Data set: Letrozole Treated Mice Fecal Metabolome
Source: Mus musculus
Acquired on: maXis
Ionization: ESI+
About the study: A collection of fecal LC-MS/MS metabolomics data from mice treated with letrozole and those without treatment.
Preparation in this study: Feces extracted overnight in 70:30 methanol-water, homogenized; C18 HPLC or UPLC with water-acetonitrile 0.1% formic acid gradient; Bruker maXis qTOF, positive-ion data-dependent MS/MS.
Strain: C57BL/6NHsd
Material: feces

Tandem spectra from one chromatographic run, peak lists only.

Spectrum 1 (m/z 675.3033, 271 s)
149.0547 15
163.0717 31
164.0786 6
180.0992 16
181.1016 6
243.1010 3
267.1689 4
315.1174 3
337.1044 50
343.1502 6
365.1336 100
383.1252 48
383.1979 3
384.1293 17
385.1360 6
470.2665 10
521.2026 3
672.3735 4

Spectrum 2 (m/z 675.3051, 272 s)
105.0287 7
122.0577 3
149.0564 19
163.0718 34
164.0757 3
180.0987 39
181.0998 5
210.1089 3
243.0963 3
327.1617 3
337.1032 37
363.1848 3
365.1327 100
383.1257 58
384.1261 11
385.1257 5
470.2654 11
471.2650 3

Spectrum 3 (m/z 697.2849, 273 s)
116.0646 17
180.0991 17
263.1572 11
299.1081 11
305.1853 18
337.1038 38
338.1020 14
365.1370 27
366.1425 13
382.1207 11
394.1048 11
405.1085 100
406.1155 14
407.1031 16
408.1315 12
486.1562 11
502.7873 11
695.3311 14

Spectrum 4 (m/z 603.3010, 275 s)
116.0681 25
119.0776 8
120.0751 13
200.0888 19
227.1013 33
227.1780 9
228.0831 13
251.1360 11
263.1349 50
264.1435 12
295.1597 21
297.1135 9
313.1736 100
314.1794 16
341.1682 38
342.1674 13
365.1307 14
489.2350 9

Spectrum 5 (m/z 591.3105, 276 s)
182.0519 8
299.1741 100
300.1797 22
315.1306 8
337.1064 29
339.1160 11
343.1697 13
344.1685 10
426.1742 10
466.2350 22
467.2280 13
468.2355 17
469.2556 9
470.2630 8
511.2986 8
573.2589 10
577.2199 10
591.3130 32

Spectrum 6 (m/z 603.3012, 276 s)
116.0644 14
119.0845 13
175.1069 13
197.0953 13
200.0880 43
227.0990 38
228.0883 20
263.1340 63
269.1494 21
295.1727 17
311.1641 15
313.1729 100
314.1784 49
338.1050 17
341.1774 23
365.1357 29
369.2051 14
589.2461 13

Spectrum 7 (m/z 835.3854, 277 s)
189.1675 7
281.1129 8
316.1619 8
337.0997 8
405.2321 7
413.2469 7
440.1637 8
472.1478 7
479.3833 7
481.2193 8
517.3212 14
547.3660 8
589.2258 7
634.7595 7
706.2950 7
719.3489 7
819.3505 8
835.3848 100

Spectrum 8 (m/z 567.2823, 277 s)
108.0886 11
149.0929 13
162.0513 13
195.0956 17
209.1265 14
217.0530 11
251.1166 16
261.1209 39
262.1211 11
282.0775 11
337.1026 100
338.1206 15
360.0876 20
397.3112 13
468.2238 11
523.2938 17
565.3369 28
565.3668 23

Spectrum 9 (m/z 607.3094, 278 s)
120.0777 6
124.0728 15
130.0588 6
180.0990 100
181.1028 24
200.0887 7
253.1376 6
287.1316 7
293.1670 8
295.1429 8
303.1682 34
337.1021 23
364.9784 5
365.1330 6
447.1624 7
489.3053 5
589.2781 12
605.2743 9

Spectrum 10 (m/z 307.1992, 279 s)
94.0654 9
105.0645 5
107.0668 8
108.0775 16
109.0883 6
115.0452 4
120.0745 4
122.0920 100
123.0971 11
126.0867 7
136.1077 18
146.0922 5
164.1033 17
168.0283 5
182.1157 37
183.1144 5
219.1245 5
223.1498 4

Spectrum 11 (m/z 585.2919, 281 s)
120.0770 12
131.0819 10
175.1025 11
182.0761 29
183.0821 12
204.1003 11
237.1451 11
250.1594 10
263.1378 26
271.1339 13
283.1264 11
295.1614 100
296.1762 13
297.1499 16
323.1542 58
324.1589 17
338.1067 14
583.3361 14

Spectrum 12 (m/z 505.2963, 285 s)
95.0456 8
109.0967 10
116.0678 13
137.0980 8
157.0950 8
161.0953 12
185.0988 7
195.1005 7
195.1466 8
196.9989 7
205.1187 7
217.0585 7
261.0996 15
375.2284 15
433.2716 100
434.2813 29
435.2820 8
505.2979 82

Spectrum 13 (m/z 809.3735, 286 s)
201.1410 9
237.1567 20
263.1348 14
304.1868 9
305.1840 8
314.8677 8
337.0699 27
397.1784 8
397.2208 13
408.1422 23
425.1680 36
426.1716 29
465.1835 10
497.7764 10
573.2196 100
574.2297 32
575.2259 11
809.3713 67

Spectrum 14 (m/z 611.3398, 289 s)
180.0984 100
181.0995 14
181.1233 4
235.0937 4
263.1376 6
267.1529 4
303.1671 26
305.1837 4
337.0991 12
351.2058 4
361.1773 5
365.1324 9
366.1378 6
375.3951 4
468.2299 4
511.3075 4
609.3332 10
609.3953 4

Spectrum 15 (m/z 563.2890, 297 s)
86.0914 16
112.0715 13
116.0665 31
120.0759 11
169.1285 15
174.0734 10
181.1289 33
189.1251 10
209.1223 19
225.1566 100
229.1377 26
253.1551 30
263.1351 58
271.1379 11
273.1576 30
337.1002 13
400.2155 15
413.3037 63

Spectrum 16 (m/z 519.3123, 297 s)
119.0774 4
125.9890 4
240.1079 4
261.1010 4
266.1111 4
289.1926 4
337.0994 7
348.2197 4
351.1945 4
364.1854 4
447.2917 68
448.2977 20
449.3040 4
500.3062 4
517.2800 5
517.3108 5
517.3549 5
519.3134 100

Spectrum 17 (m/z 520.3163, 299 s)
199.1489 2
389.2427 3
447.2909 100
448.2948 22
449.2944 3
520.3164 31

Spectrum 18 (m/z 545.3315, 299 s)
109.1123 11
159.1130 14
163.0726 10
197.1149 9
233.0764 9
255.2010 11
283.1977 10
284.2086 9
303.1933 9
335.1331 10
337.1039 100
338.1093 24
341.6725 10
365.1357 10
428.2203 9
429.2237 25
527.3214 10
543.2987 25

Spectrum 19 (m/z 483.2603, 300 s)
198.1346 8
337.0984 10
355.2615 11
377.2292 15
395.2411 20
411.2150 40
413.2560 18
414.2536 19
429.2285 53
431.2638 53
432.2731 19
447.2433 80
448.2419 15
449.2719 21
465.2497 63
466.2495 22
467.2802 15
483.2627 100

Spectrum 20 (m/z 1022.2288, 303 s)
355.2611 35
356.2637 14
373.2719 100
374.2745 25
375.2793 3
391.2839 55
392.2877 19
393.2863 4
409.2911 18
410.2975 7
817.5798 58
818.5856 30
819.5865 11

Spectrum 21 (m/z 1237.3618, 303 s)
355.2617 15
373.2711 35
391.2838 27
409.2931 11
426.3201 25
431.2748 14
817.5833 100
818.5859 54
819.5895 18
828.5648 31
829.0671 41
829.5682 23
830.0701 17
839.5658 70
840.5671 36
841.5677 9
1033.2094 11
1033.7142 10

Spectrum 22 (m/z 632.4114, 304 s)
293.1708 5
337.1022 8
355.2594 28
356.2629 11
373.2722 17
374.2706 4
403.1889 3
420.2656 3
427.2641 2
431.2716 15
447.2450 3
465.2498 7
484.7456 3
596.8926 2
606.8977 3
614.4025 6
623.3928 3
632.4107 100

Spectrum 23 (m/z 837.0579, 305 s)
355.2606 8
356.2658 3
373.2711 17
374.2759 5
391.2833 5
426.3190 30
427.3188 6
431.2752 100
432.2793 20
449.2861 7
632.4094 13
632.9116 8
633.4151 4
837.0643 3

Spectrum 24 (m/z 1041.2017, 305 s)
355.2577 7
373.2828 20
374.2674 6
426.3162 8
431.2784 36
489.7261 6
534.1852 6
632.2585 8
632.4142 24
633.3594 8
836.0620 8
836.5562 100
837.0540 89
837.5581 53
838.0421 22
838.5576 14
839.5577 24
840.5649 9

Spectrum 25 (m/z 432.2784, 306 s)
105.0664 53
107.0800 90
125.0926 43
147.1124 55
150.0512 39
151.0523 49
157.0974 52
159.1134 65
181.0125 39
189.1606 59
190.1324 44
232.1837 43
352.3144 47
355.2594 51
395.2565 81
413.2512 58
414.2635 55
432.2740 100

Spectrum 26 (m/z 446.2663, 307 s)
112.0707 27
124.0709 94
125.0924 26
133.0967 25
135.1127 25
140.1035 83
141.1092 29
159.1131 49
161.1278 22
203.1412 25
253.1873 21
355.2640 60
399.2155 24
411.2259 76
412.2209 22
429.2296 100
431.2610 27
446.2613 35

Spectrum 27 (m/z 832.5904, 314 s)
309.2389 6
328.2575 5
337.1030 4
337.2524 6
353.2448 9
355.2622 60
356.2625 17
371.2579 8
373.2703 100
374.2727 22
389.2787 7
390.2753 7
391.2833 46
424.3028 4
426.3155 29
427.3175 7
429.2567 17
431.2719 12

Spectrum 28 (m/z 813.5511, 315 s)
134.0988 4
147.1123 3
273.1780 4
323.2061 3
325.2591 4
335.2348 5
337.2491 14
343.2583 5
344.2618 4
353.2448 13
355.2603 100
356.2701 8
371.2513 4
373.2699 79
374.2767 4
389.2688 9
391.2789 28
405.1626 4

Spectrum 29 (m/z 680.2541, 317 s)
337.1027 38
338.1064 10
365.1325 100
366.1361 20
367.1400 3

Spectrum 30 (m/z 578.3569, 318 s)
121.1019 3
173.0935 2
183.1126 2
212.1069 4
317.1800 2
337.1012 8
365.1323 4
447.3004 4
505.3336 100
506.3370 26
507.3328 5
508.3513 3
578.3574 50
